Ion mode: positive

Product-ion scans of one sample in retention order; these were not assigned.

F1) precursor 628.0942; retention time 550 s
mass | intensity
:--- | :---
117.092 | 564
175.131 | 472
186.128 | 287
190.901 | 333
248.841 | 370
271.141 | 268
277.149 | 444
335.987 | 268
347.227 | 324
386.239 | 315
393.308 | 296
398.976 | 315
467.804 | 333
503.341 | 250
507.363 | 287
624.426 | 278
624.628 | 342
625.029 | 999
625.445 | 583
625.502 | 278
626.413 | 398
628.086 | 842

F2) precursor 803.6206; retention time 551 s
mass | intensity
:--- | :---
175.130 | 83
233.176 | 53
234.833 | 40
262.192 | 44
287.843 | 44
299.242 | 44
305.878 | 41
454.280 | 47
535.867 | 45
635.446 | 40
701.420 | 44
784.653 | 46
799.534 | 57
800.025 | 90
800.556 | 41
801.017 | 65
801.233 | 53
801.533 | 129
801.601 | 315
801.894 | 66
802.084 | 89
803.623 | 999

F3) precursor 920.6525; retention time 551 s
mass | intensity
:--- | :---
87.045 | 99
99.085 | 94
117.091 | 195
175.132 | 297
176.136 | 135
186.125 | 157
233.176 | 118
273.187 | 129
331.221 | 162
360.752 | 107
487.315 | 99
505.366 | 105
653.411 | 102
894.118 | 237
916.551 | 124
916.623 | 724
917.125 | 999
917.622 | 694
917.968 | 102
918.137 | 281
918.634 | 168
918.974 | 113

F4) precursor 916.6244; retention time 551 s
mass | intensity
:--- | :---
99.082 | 208
117.089 | 186
164.985 | 134
175.136 | 203
215.140 | 221
291.056 | 151
350.210 | 143
472.308 | 143
553.341 | 125
601.388 | 143
613.890 | 147
773.974 | 143
831.291 | 147
831.545 | 130
834.556 | 169
837.564 | 130
844.619 | 138
869.580 | 130
894.639 | 164
913.152 | 212
913.592 | 411
916.632 | 999

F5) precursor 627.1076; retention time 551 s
mass | intensity
:--- | :---
117.090 | 87
157.089 | 55
157.106 | 70
221.016 | 70
244.924 | 85
246.934 | 105
269.938 | 111
301.198 | 79
309.956 | 56
313.185 | 60
323.229 | 58
467.311 | 64
477.015 | 66
477.986 | 56
618.723 | 77
622.053 | 60
623.030 | 130
624.031 | 999
625.022 | 143
625.314 | 68
625.445 | 115
625.508 | 77

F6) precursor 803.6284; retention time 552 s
mass | intensity
:--- | :---
81.069 | 39
87.053 | 37
115.080 | 39
128.083 | 36
161.118 | 39
175.133 | 58
278.933 | 44
307.261 | 46
307.951 | 35
308.269 | 44
452.803 | 38
466.658 | 48
744.156 | 35
787.023 | 37
789.073 | 35
800.018 | 45
800.615 | 49
801.537 | 115
801.602 | 200
802.055 | 40
802.086 | 48
803.622 | 999

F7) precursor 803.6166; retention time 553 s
mass | intensity
:--- | :---
81.032 | 51
166.128 | 48
215.121 | 40
233.175 | 40
310.286 | 51
342.770 | 40
409.218 | 42
438.277 | 41
473.983 | 52
498.780 | 40
510.339 | 43
532.897 | 51
563.101 | 41
716.980 | 42
768.968 | 41
796.582 | 50
799.536 | 53
800.521 | 92
801.073 | 47
801.606 | 203
802.033 | 68
803.621 | 999

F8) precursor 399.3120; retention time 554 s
mass | intensity
:--- | :---
115.963 | 53
149.983 | 28
167.065 | 30
167.941 | 46
183.956 | 42
190.921 | 65
197.076 | 28
231.087 | 60
231.129 | 39
245.936 | 39
259.119 | 33
271.018 | 46
331.954 | 46
340.930 | 37
355.806 | 40
377.997 | 37
397.248 | 35
397.284 | 35
397.328 | 72
397.384 | 70
397.416 | 95
399.308 | 999

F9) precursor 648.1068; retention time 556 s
mass | intensity
:--- | :---
81.032 | 65
114.062 | 72
123.045 | 72
175.134 | 114
176.793 | 90
197.075 | 67
207.046 | 70
216.151 | 65
347.242 | 65
349.994 | 72
380.246 | 65
461.037 | 77
533.340 | 77
551.032 | 101
644.449 | 111
644.497 | 75
645.400 | 101
645.490 | 243
646.118 | 111
646.392 | 67
646.446 | 160
648.104 | 999

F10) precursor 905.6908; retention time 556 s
mass | intensity
:--- | :---
81.070 | 67
87.045 | 71
117.087 | 138
175.136 | 107
200.155 | 86
201.140 | 78
273.193 | 88
293.206 | 69
450.297 | 83
541.318 | 69
618.226 | 86
731.818 | 81
782.302 | 81
813.396 | 74
820.546 | 126
902.056 | 95
902.661 | 81
902.913 | 83
903.082 | 83
903.594 | 81
903.682 | 226
905.695 | 999

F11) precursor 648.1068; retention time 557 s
mass | intensity
:--- | :---
117.092 | 117
130.059 | 45
185.119 | 100
195.144 | 51
210.181 | 47
213.983 | 47
219.118 | 55
233.178 | 64
239.913 | 51
267.180 | 96
479.330 | 47
495.315 | 58
567.885 | 58
588.446 | 48
634.940 | 67
638.406 | 47
641.434 | 42
645.454 | 93
645.524 | 72
646.104 | 95
646.508 | 64
648.105 | 999

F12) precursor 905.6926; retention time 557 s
mass | intensity
:--- | :---
167.116 | 96
171.062 | 85
217.148 | 74
256.022 | 74
323.243 | 74
331.229 | 77
438.289 | 96
458.656 | 77
639.470 | 74
655.475 | 88
711.509 | 74
737.556 | 104
823.078 | 80
828.542 | 96
864.533 | 109
902.610 | 215
902.691 | 130
902.745 | 96
902.886 | 85
903.667 | 260
903.929 | 85
905.689 | 999
